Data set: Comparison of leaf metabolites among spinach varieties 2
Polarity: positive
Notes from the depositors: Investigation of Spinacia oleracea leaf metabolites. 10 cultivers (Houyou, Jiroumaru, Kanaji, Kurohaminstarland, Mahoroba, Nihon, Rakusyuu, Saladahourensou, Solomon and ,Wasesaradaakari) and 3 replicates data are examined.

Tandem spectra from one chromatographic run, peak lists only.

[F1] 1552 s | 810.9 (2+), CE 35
(1221.6 : 0.06);(1165.6 : 0.12);(1164.6 : 0.15);
(1065.5 : 0.07);(801.7 : 0.05);(793.1 : 0.06);
(788.0 : 0.20);(737.6 : 0.09);(736.6 : 1.00);
(727.6 : 0.06);(722.7 : 0.14);(680.5 : 0.22);
(679.8 : 0.28);(666.2 : 0.12)

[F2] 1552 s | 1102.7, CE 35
(1084.8 : 0.39);(1083.9 : 0.13);(1044.4 : 0.21);
(1043.5 : 0.14);(893.5 : 0.08);(892.4 : 0.13);
(891.5 : 0.09);(666.3 : 0.92);(665.3 : 1.00);
(648.3 : 0.28);(647.4 : 0.36);(608.4 : 0.09);
(486.3 : 0.24);(485.3 : 0.22)

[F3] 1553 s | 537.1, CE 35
(361.1 : 1.00)

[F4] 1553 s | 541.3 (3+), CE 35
(737.5 : 0.05);(736.8 : 1.00);(680.2 : 0.06);
(525.8 : 0.07);(510.0 : 0.09);(498.1 : 0.05);
(491.6 : 0.12)

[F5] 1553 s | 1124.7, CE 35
(1106.7 : 0.26);(1105.8 : 0.08);(1096.7 : 0.03);
(1066.6 : 1.00);(1065.7 : 0.36);(1038.7 : 0.03);
(995.7 : 0.08);(994.5 : 0.02)

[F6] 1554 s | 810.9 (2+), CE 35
(1222.6 : 0.08);(1221.6 : 0.10);(1165.6 : 0.15);
(1164.5 : 0.26);(1066.6 : 0.08);(1065.5 : 0.11);
(793.5 : 0.07);(788.1 : 0.32);(737.0 : 0.90);
(736.3 : 1.00);(722.6 : 0.20);(680.5 : 0.38);
(679.9 : 0.57);(666.1 : 0.23)

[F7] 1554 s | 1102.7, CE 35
(1084.6 : 0.30);(1083.7 : 0.21);(1044.5 : 0.19);
(1043.5 : 0.11);(989.6 : 0.05);(892.4 : 0.06);
(666.3 : 0.58);(665.3 : 1.00);(648.3 : 0.21);
(647.3 : 0.29);(607.2 : 0.08);(486.3 : 0.15);
(485.3 : 0.23);(339.3 : 0.06)

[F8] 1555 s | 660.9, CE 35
(642.6 : 0.07);(629.4 : 0.10);(628.3 : 1.00);
(627.7 : 0.13);(507.3 : 0.04);(495.0 : 0.04);
(448.4 : 0.02);(394.5 : 0.02);(386.5 : 0.02);
(326.0 : 0.03);(325.1 : 0.02);(299.3 : 0.02)

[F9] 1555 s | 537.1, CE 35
(361.2 : 1.00)

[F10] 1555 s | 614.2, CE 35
(605.2 : 0.33);(604.3 : 0.58);(597.3 : 0.23);
(596.4 : 0.64);(591.0 : 0.21);(588.6 : 0.32);
(582.4 : 0.54);(530.9 : 0.40);(451.3 : 1.00);
(449.9 : 0.22);(448.2 : 0.39);(440.0 : 0.25);
(399.1 : 0.22);(373.3 : 0.24)

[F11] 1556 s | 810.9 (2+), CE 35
(1221.7 : 0.05);(1165.6 : 0.10);(1164.6 : 0.16);
(1065.5 : 0.06);(994.5 : 0.06);(793.2 : 0.06);
(788.1 : 0.18);(737.4 : 0.12);(736.6 : 1.00);
(728.1 : 0.05);(722.6 : 0.11);(680.6 : 0.22);
(679.9 : 0.33);(666.0 : 0.14)

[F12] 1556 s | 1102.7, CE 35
(1084.7 : 0.38);(1083.9 : 0.16);(1044.6 : 0.20);
(971.5 : 0.10);(893.4 : 0.09);(892.4 : 0.10);
(666.4 : 1.00);(665.3 : 0.75);(648.4 : 0.27);
(647.3 : 0.28);(487.2 : 0.07);(486.2 : 0.17);
(485.3 : 0.23);(339.3 : 0.11)

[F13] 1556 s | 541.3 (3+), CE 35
(736.8 : 1.00);(680.3 : 0.05);(526.0 : 0.04);
(509.8 : 0.07);(498.0 : 0.03);(491.6 : 0.14);
(482.2 : 0.02)

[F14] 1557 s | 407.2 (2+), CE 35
(676.4 : 0.08);(658.3 : 0.07);(593.4 : 0.28);
(592.3 : 1.00);(447.3 : 0.12);(398.4 : 0.14);
(384.4 : 0.08);(332.2 : 0.06);(319.2 : 0.05);
(297.3 : 0.08);(296.6 : 0.27);(222.1 : 0.17);
(194.2 : 0.34);(146.1 : 0.08)

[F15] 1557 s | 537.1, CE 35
(361.1 : 1.00)

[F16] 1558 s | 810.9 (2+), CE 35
(1221.5 : 0.11);(1165.5 : 0.14);(1164.5 : 0.32);
(1065.5 : 0.14);(793.2 : 0.11);(788.5 : 0.11);
(787.9 : 0.16);(737.1 : 0.83);(736.3 : 1.00);
(728.0 : 0.12);(722.4 : 0.12);(681.0 : 0.11);
(680.1 : 0.78);(666.1 : 0.20)

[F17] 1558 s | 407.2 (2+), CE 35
(676.4 : 0.07);(658.4 : 0.07);(593.3 : 0.26);
(592.3 : 1.00);(447.3 : 0.15);(398.4 : 0.20);
(384.3 : 0.06);(332.5 : 0.09);(319.2 : 0.07);
(296.8 : 0.40);(222.2 : 0.17);(194.1 : 0.41);
(156.2 : 0.05);(146.1 : 0.07)

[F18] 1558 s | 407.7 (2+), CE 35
(676.3 : 0.08);(658.4 : 0.04);(594.3 : 0.05);
(593.3 : 0.31);(592.3 : 1.00);(447.3 : 0.13);
(398.4 : 0.14);(384.3 : 0.05);(332.4 : 0.08);
(319.2 : 0.05);(296.8 : 0.32);(222.1 : 0.17);
(194.2 : 0.33);(146.0 : 0.06)

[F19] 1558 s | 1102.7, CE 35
(1084.6 : 0.42);(1083.6 : 0.15);(1044.5 : 0.21);
(1043.5 : 0.09);(971.5 : 0.07);(892.4 : 0.12);
(891.3 : 0.07);(666.3 : 0.67);(665.3 : 1.00);
(648.3 : 0.21);(647.3 : 0.37);(607.3 : 0.12);
(486.4 : 0.20);(485.4 : 0.25)

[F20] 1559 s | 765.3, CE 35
(748.2 : 0.04);(747.1 : 0.11);(733.2 : 0.66);
(729.2 : 0.49);(715.2 : 0.14);(705.2 : 0.08);
(697.3 : 0.07);(689.3 : 0.04);(673.2 : 0.03);
(608.2 : 1.00);(594.2 : 0.03);(576.2 : 0.26);
(550.2 : 0.14)

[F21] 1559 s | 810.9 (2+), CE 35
(1221.6 : 0.08);(1165.5 : 0.08);(1164.5 : 0.17);
(1065.4 : 0.07);(801.7 : 0.06);(793.5 : 0.05);
(788.5 : 0.12);(787.8 : 0.11);(737.5 : 0.12);
(736.6 : 1.00);(728.1 : 0.06);(722.7 : 0.14);
(680.2 : 0.57);(666.1 : 0.16)

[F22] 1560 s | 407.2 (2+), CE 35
(676.4 : 0.07);(658.4 : 0.05);(593.4 : 0.26);
(592.3 : 1.00);(447.3 : 0.14);(398.2 : 0.11);
(384.5 : 0.05);(319.3 : 0.06);(297.4 : 0.08);
(296.7 : 0.27);(222.1 : 0.22);(194.2 : 0.28);
(156.1 : 0.04);(146.1 : 0.06)

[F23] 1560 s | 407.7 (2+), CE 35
(676.3 : 0.08);(658.5 : 0.06);(594.3 : 0.07);
(593.3 : 0.33);(592.3 : 1.00);(447.4 : 0.10);
(398.4 : 0.14);(384.4 : 0.07);(332.4 : 0.08);
(319.2 : 0.07);(296.8 : 0.41);(222.1 : 0.22);
(194.1 : 0.41);(146.2 : 0.06)

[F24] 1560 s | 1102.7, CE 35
(1084.7 : 0.43);(1083.8 : 0.11);(1044.4 : 0.27);
(971.2 : 0.08);(893.3 : 0.09);(892.5 : 0.14);
(666.3 : 1.00);(665.3 : 0.98);(648.2 : 0.31);
(647.3 : 0.27);(608.5 : 0.09);(607.3 : 0.09);
(486.4 : 0.19);(485.3 : 0.24)

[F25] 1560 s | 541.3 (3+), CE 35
(736.9 : 1.00);(680.4 : 0.04);(526.1 : 0.07);
(509.9 : 0.09);(498.5 : 0.02);(497.8 : 0.02);
(491.6 : 0.13)

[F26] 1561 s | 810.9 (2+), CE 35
(1221.6 : 0.13);(1165.6 : 0.14);(1164.6 : 0.30);
(1065.6 : 0.12);(793.2 : 0.13);(788.6 : 0.14);
(787.9 : 0.20);(737.1 : 0.72);(736.3 : 1.00);
(723.0 : 0.11);(722.3 : 0.12);(680.9 : 0.14);
(680.1 : 0.70);(666.1 : 0.23)

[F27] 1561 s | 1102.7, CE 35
(1084.6 : 0.30);(1083.6 : 0.18);(1044.4 : 0.14);
(1043.4 : 0.15);(971.5 : 0.05);(892.4 : 0.12);
(891.5 : 0.06);(666.3 : 0.45);(665.3 : 1.00);
(648.4 : 0.16);(647.4 : 0.34);(607.4 : 0.07);
(486.3 : 0.16);(485.3 : 0.21)

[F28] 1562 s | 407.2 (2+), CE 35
(658.4 : 0.09);(593.3 : 0.27);(592.3 : 1.00);
(447.3 : 0.12);(399.0 : 0.05);(398.4 : 0.12);
(367.3 : 0.04);(332.2 : 0.06);(319.3 : 0.05);
(296.8 : 0.35);(222.2 : 0.15);(194.3 : 0.30);
(156.1 : 0.05);(146.1 : 0.07)

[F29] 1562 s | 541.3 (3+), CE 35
(736.9 : 1.00);(680.2 : 0.04);(526.0 : 0.03);
(525.4 : 0.02);(510.0 : 0.06);(498.1 : 0.03);
(491.6 : 0.10);(482.3 : 0.02)

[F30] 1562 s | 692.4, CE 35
(674.3 : 1.00);(664.4 : 0.04);(646.2 : 0.03);
(574.5 : 0.03);(493.2 : 0.03);(476.2 : 0.04);
(458.4 : 0.04);(455.3 : 0.28);(410.2 : 0.04);
(383.3 : 0.05);(365.3 : 0.04);(336.3 : 0.05);
(310.2 : 0.18);(274.1 : 0.03)

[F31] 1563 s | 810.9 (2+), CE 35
(1221.5 : 0.17);(1165.6 : 0.16);(1164.5 : 0.34);
(1065.5 : 0.16);(793.2 : 0.14);(788.6 : 0.21);
(787.9 : 0.18);(737.0 : 1.00);(736.4 : 0.97);
(723.2 : 0.11);(722.4 : 0.12);(680.2 : 0.98);
(679.5 : 0.10);(666.1 : 0.23)

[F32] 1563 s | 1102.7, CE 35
(1084.7 : 0.33);(1083.7 : 0.15);(1044.5 : 0.20);
(892.4 : 0.15);(666.3 : 0.66);(665.3 : 1.00);
(648.4 : 0.24);(647.3 : 0.31);(608.5 : 0.09);
(607.4 : 0.11);(504.2 : 0.08);(486.4 : 0.21);
(485.3 : 0.28);(339.3 : 0.09)

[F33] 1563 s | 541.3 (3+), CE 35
(1222.5 : 0.02);(737.5 : 0.05);(736.7 : 1.00);
(680.2 : 0.05);(583.1 : 0.05);(526.0 : 0.09);
(509.9 : 0.08);(498.1 : 0.05);(491.5 : 0.16);
(456.3 : 0.02)

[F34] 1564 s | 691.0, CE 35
(673.3 : 0.24);(672.4 : 0.39);(659.0 : 0.09);
(527.2 : 0.10);(456.4 : 0.14);(455.3 : 1.00);
(438.2 : 0.10);(336.3 : 0.08);(311.2 : 0.10);
(310.3 : 0.52);(293.2 : 0.09);(292.2 : 0.09);
(290.2 : 0.12);(274.2 : 0.13)

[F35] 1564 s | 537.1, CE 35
(361.1 : 1.00);(347.2 : 0.08)

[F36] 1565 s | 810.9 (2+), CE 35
(1222.5 : 0.08);(1221.5 : 0.13);(1165.6 : 0.19);
(1164.5 : 0.26);(1065.5 : 0.12);(793.3 : 0.08);
(788.0 : 0.29);(737.0 : 0.70);(736.3 : 1.00);
(723.1 : 0.14);(722.4 : 0.09);(681.0 : 0.08);
(680.1 : 0.80);(666.1 : 0.21)

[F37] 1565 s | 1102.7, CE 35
(1084.7 : 0.36);(1083.9 : 0.10);(1044.5 : 0.19);
(971.3 : 0.15);(893.4 : 0.09);(892.5 : 0.16);
(666.3 : 1.00);(665.3 : 0.88);(648.4 : 0.26);
(647.4 : 0.29);(607.4 : 0.10);(486.4 : 0.21);
(485.4 : 0.18);(339.2 : 0.06)

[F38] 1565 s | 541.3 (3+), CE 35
(737.5 : 0.11);(736.8 : 1.00);(680.2 : 0.05);
(626.3 : 0.02);(583.1 : 0.03);(525.9 : 0.05);
(510.0 : 0.09);(498.1 : 0.03);(491.6 : 0.13)

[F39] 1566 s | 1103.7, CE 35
(1085.6 : 0.53);(1045.4 : 0.32);(972.4 : 0.11);
(894.4 : 0.11);(893.5 : 0.11);(667.4 : 0.78);
(666.3 : 1.00);(665.4 : 0.32);(649.4 : 0.24);
(648.4 : 0.19);(647.5 : 0.17);(487.2 : 0.11);
(486.3 : 0.24);(485.4 : 0.11)

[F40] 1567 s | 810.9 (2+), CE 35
(1222.6 : 0.04);(1221.6 : 0.07);(1165.6 : 0.10);
(1164.5 : 0.17);(1065.5 : 0.10);(793.2 : 0.06);
(788.6 : 0.10);(787.8 : 0.11);(737.4 : 0.08);
(736.6 : 1.00);(722.6 : 0.15);(680.5 : 0.32);
(679.8 : 0.29);(666.1 : 0.14)

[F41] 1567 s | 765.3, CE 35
(747.2 : 0.10);(733.2 : 1.00);(729.2 : 0.14);
(715.2 : 0.19);(705.2 : 0.12);(697.3 : 0.06);
(689.2 : 0.07);(679.2 : 0.02);(673.3 : 0.05);
(608.2 : 0.57);(594.1 : 0.06);(576.2 : 0.38);
(550.3 : 0.18);(401.3 : 0.03)

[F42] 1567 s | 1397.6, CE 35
(1283.5 : 1.00)

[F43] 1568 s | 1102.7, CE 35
(1084.7 : 0.38);(1083.5 : 0.19);(1044.4 : 0.16);
(1043.4 : 0.11);(971.5 : 0.08);(892.4 : 0.10);
(666.3 : 0.74);(665.3 : 1.00);(648.3 : 0.24);
(647.3 : 0.36);(607.3 : 0.12);(486.4 : 0.15);
(485.4 : 0.23);(339.1 : 0.08)

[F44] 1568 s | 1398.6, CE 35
(731.6 : 1.00)

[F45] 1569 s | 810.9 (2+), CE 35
(1222.6 : 0.06);(1221.6 : 0.09);(1165.5 : 0.10);
(1164.5 : 0.18);(1065.5 : 0.10);(793.2 : 0.06);
(788.1 : 0.17);(737.4 : 0.09);(736.6 : 1.00);
(723.1 : 0.08);(722.5 : 0.09);(680.5 : 0.26);
(679.9 : 0.31);(666.0 : 0.10)

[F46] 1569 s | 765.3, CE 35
(747.3 : 0.10);(733.3 : 1.00);(729.2 : 0.13);
(715.3 : 0.16);(705.2 : 0.12);(697.2 : 0.07);
(689.3 : 0.07);(673.3 : 0.06);(608.1 : 0.59);
(594.2 : 0.07);(576.2 : 0.39);(550.2 : 0.20);
(532.4 : 0.02);(401.2 : 0.04)

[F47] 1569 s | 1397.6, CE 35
(1379.3 : 1.00)

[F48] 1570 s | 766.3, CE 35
(748.1 : 0.12);(734.2 : 1.00);(730.3 : 0.12);
(716.3 : 0.15);(706.3 : 0.08);(698.2 : 0.07);
(690.3 : 0.07);(674.2 : 0.05);(609.3 : 0.43);
(608.3 : 0.17);(577.2 : 0.30);(576.2 : 0.09);
(551.3 : 0.15);(550.3 : 0.06)

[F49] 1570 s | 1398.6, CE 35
(1376.8 : 0.19);(1248.6 : 0.32);(811.5 : 1.00);
(497.6 : 0.31)

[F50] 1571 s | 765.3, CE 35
(747.2 : 0.14);(733.2 : 1.00);(729.1 : 0.14);
(715.2 : 0.19);(705.2 : 0.10);(697.2 : 0.07);
(689.3 : 0.07);(673.2 : 0.07);(608.2 : 0.66);
(594.2 : 0.07);(576.2 : 0.44);(564.3 : 0.03);
(550.3 : 0.21);(401.3 : 0.04)

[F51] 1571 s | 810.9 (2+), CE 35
(1222.6 : 0.05);(1221.6 : 0.09);(1165.6 : 0.08);
(1164.5 : 0.18);(1065.5 : 0.07);(801.7 : 0.05);
(793.2 : 0.07);(788.1 : 0.18);(737.4 : 0.09);
(736.6 : 1.00);(722.7 : 0.14);(680.5 : 0.26);
(679.8 : 0.36);(666.1 : 0.14)

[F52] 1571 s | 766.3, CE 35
(748.2 : 0.12);(734.4 : 1.00);(733.7 : 0.23);
(730.2 : 0.14);(716.3 : 0.17);(706.3 : 0.15);
(698.2 : 0.09);(690.3 : 0.07);(674.2 : 0.07);
(609.3 : 0.54);(608.4 : 0.22);(577.3 : 0.35);
(576.2 : 0.15);(551.2 : 0.19)

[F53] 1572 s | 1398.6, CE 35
(1028.3 : 0.68);(853.6 : 0.90);(838.4 : 1.00)

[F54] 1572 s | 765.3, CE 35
(747.2 : 0.12);(733.2 : 1.00);(729.2 : 0.11);
(715.2 : 0.18);(705.3 : 0.10);(697.3 : 0.06);
(689.2 : 0.07);(673.2 : 0.06);(608.1 : 0.62);
(594.1 : 0.07);(576.3 : 0.43);(550.2 : 0.21);
(532.3 : 0.03);(401.3 : 0.03)

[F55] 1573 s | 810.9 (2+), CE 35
(1221.5 : 0.06);(1165.5 : 0.08);(1164.5 : 0.16);
(1065.5 : 0.06);(793.1 : 0.06);(788.6 : 0.09);
(787.8 : 0.11);(737.5 : 0.10);(736.6 : 1.00);
(723.0 : 0.07);(722.4 : 0.08);(680.5 : 0.23);
(679.8 : 0.30);(666.0 : 0.15)

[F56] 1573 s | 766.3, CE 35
(748.3 : 0.12);(734.1 : 1.00);(730.3 : 0.12);
(716.2 : 0.16);(706.3 : 0.07);(698.2 : 0.08);
(690.2 : 0.06);(674.3 : 0.07);(609.2 : 0.55);
(608.2 : 0.15);(595.1 : 0.05);(577.3 : 0.30);
(576.3 : 0.10);(551.3 : 0.14)

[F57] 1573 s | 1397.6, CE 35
(811.1 : 1.00)

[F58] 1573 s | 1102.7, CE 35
(1084.7 : 0.41);(1083.7 : 0.09);(1044.5 : 0.18);
(971.5 : 0.08);(893.5 : 0.07);(892.4 : 0.13);
(666.3 : 1.00);(665.4 : 0.87);(648.3 : 0.30);
(647.3 : 0.27);(608.3 : 0.09);(607.4 : 0.07);
(486.3 : 0.18);(485.3 : 0.20)

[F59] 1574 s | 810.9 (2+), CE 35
(1222.7 : 0.04);(1221.7 : 0.05);(1165.6 : 0.10);
(1164.5 : 0.19);(1065.5 : 0.08);(793.7 : 0.09);
(792.8 : 0.03);(788.1 : 0.20);(737.4 : 0.09);
(736.6 : 1.00);(722.6 : 0.13);(680.5 : 0.25);
(679.8 : 0.30);(666.2 : 0.13)

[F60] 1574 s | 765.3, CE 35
(747.2 : 0.12);(733.2 : 1.00);(729.3 : 0.14);
(715.3 : 0.18);(705.3 : 0.13);(697.2 : 0.07);
(689.2 : 0.09);(679.2 : 0.03);(673.3 : 0.05);
(608.2 : 0.63);(594.1 : 0.06);(576.3 : 0.39);
(550.3 : 0.19);(401.2 : 0.05)
